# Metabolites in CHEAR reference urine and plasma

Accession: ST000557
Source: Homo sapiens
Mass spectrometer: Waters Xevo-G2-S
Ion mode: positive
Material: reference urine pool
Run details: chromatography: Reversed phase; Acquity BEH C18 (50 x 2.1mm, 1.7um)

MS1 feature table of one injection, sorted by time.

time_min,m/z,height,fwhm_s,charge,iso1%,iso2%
2.32,186.099,1.7e2,4,-,-,-
2.32,337.108,1.2e2,11,-,-,-
2.34,274.143,4.8e2,11,-,-,-
2.34,199.006,2.5e2,12,-,-,-
2.36,275.118,3.3e2,5,-,-,-
2.36,224.132,2.7e2,11,-,-,-
2.36,312.142,2.1e2,7,-,-,-
2.36,194.108,2.1e2,16,-,-,-
2.36,155.971,1.4e2,4,-,-,-
2.36,171.151,1.3e2,12,-,-,-
2.36,114.091,1.0e2,10,-,-,-
2.36,162.114,1.0e2,7,-,-,-
2.37,140.005,5.3e2,6,-,-,-
2.37,194.122,5.3e2,6,-,-,-
2.37,255.127,3.8e2,11,-,-,-
2.37,246.130,3.6e2,8,-,-,-
2.37,283.128,3.1e2,8,-,-,-
2.37,205.082,1.9e2,8,-,-,-
2.37,173.079,1.5e2,12,-,-,-
2.37,123.056,9.7e1,5,-,-,-
2.39,169.045,7.0e2,7,-,-,-
2.39,191.024,4.6e2,8,-,-,-
2.39,169.036,3.8e2,7,-,-,-
2.39,169.056,3.0e2,7,-,-,-
2.39,262.142,2.4e2,9,-,-,-
2.39,236.154,2.3e2,21,-,-,-
2.39,205.071,2.0e2,6,-,-,-
2.41,270.134,5.2e2,6,-,-,-
2.41,264.132,3.0e2,7,-,-,-
2.41,139.990,2.6e2,9,-,-,-
2.41,136.078,1.2e2,10,-,-,-
2.42,130.162,5.3e2,8,-,-,-
2.42,255.141,3.1e2,9,-,-,-
2.42,400.169,2.3e2,9,-,-,-
2.42,264.139,1.9e2,8,-,-,-
2.42,143.215,1.5e2,6,-,-,-
2.44,246.137,2.5e2,10,-,-,-
2.44,130.063,1.9e2,24,-,-,-
2.44,263.132,1.1e2,12,-,-,-
2.46,139.999,3.6e2,11,-,-,-
2.46,236.148,2.3e2,8,-,-,-
2.46,265.129,1.9e2,7,-,-,-
2.46,214.978,1.7e2,5,-,-,-
2.47,221.023,6.4e2,24,-,-,-
2.47,112.022,2.4e2,11,-,-,-
2.47,263.118,1.6e2,6,-,-,-
2.47,283.155,1.3e2,9,-,-,-
2.49,224.129,5.1e2,10,-,-,-
2.49,116.050,3.2e2,29,-,-,-
2.49,181.026,2.1e2,5,-,-,-
2.49,137.987,1.4e2,9,-,-,-
2.49,149.061,1.4e2,19,-,-,-
2.49,122.074,1.2e2,10,-,-,-
2.49,284.150,8.0e1,8,-,-,-
2.51,277.142,7.0e2,5,-,-,-
2.51,288.156,4.8e2,7,-,-,-
2.51,283.136,4.6e2,9,-,-,-
2.51,166.038,2.3e2,8,-,-,-
2.51,145.052,1.4e2,10,-,-,-
2.51,183.104,1.3e2,11,-,-,-
2.51,258.118,1.1e2,9,-,-,-
2.53,118.094,4.2e2,9,-,-,-
2.53,261.132,3.5e2,3,-,-,-
2.53,289.141,3.4e2,7,-,-,-
2.53,267.155,2.6e2,5,-,-,-
2.53,288.125,2.2e2,17,-,-,-
2.53,258.113,1.9e2,10,-,-,-
2.53,304.140,1.8e2,7,-,-,-
2.53,236.159,1.6e2,23,-,-,-
2.53,311.162,1.1e2,7,-,-,-
2.55,161.098,4.1e2,9,-,-,-
2.55,146.057,3.2e2,17,-,-,-
2.55,257.093,2.3e2,12,-,-,-
2.55,171.079,1.1e2,8,-,-,-
2.56,194.124,4.5e2,10,-,-,-
2.56,254.079,3.5e2,6,-,-,-
2.56,186.113,2.8e2,8,-,-,-
2.56,184.085,1.8e2,9,-,-,-
2.56,139.987,1.4e2,17,-,-,-
2.56,118.063,9.7e1,7,-,-,-
2.56,162.114,9.6e1,12,-,-,-
2.58,186.105,5.9e2,8,-,-,-
2.58,155.976,3.8e2,24,-,-,-
2.58,142.051,3.1e2,9,-,-,-
2.58,181.031,2.2e2,8,-,-,-
2.58,117.061,2.1e2,11,-,-,-
2.60,301.162,1.3e2,11,-,-,-
2.61,262.133,4.5e2,6,-,-,-
2.61,274.107,2.8e2,4,-,-,-
2.61,208.108,1.6e2,16,-,-,-
2.61,267.128,1.5e2,8,-,-,-
2.63,203.102,3.1e2,3,-,-,-
2.63,130.155,3.1e2,9,-,-,-
2.63,112.029,1.6e2,11,-,-,-
2.63,157.081,1.6e2,8,-,-,-
2.63,140.070,1.1e2,11,-,-,-
2.65,330.153,4.2e2,7,-,-,-
2.65,224.134,3.6e2,5,-,-,-
2.65,222.112,3.2e2,18,-,-,-
2.66,304.134,6.2e2,9,-,-,-
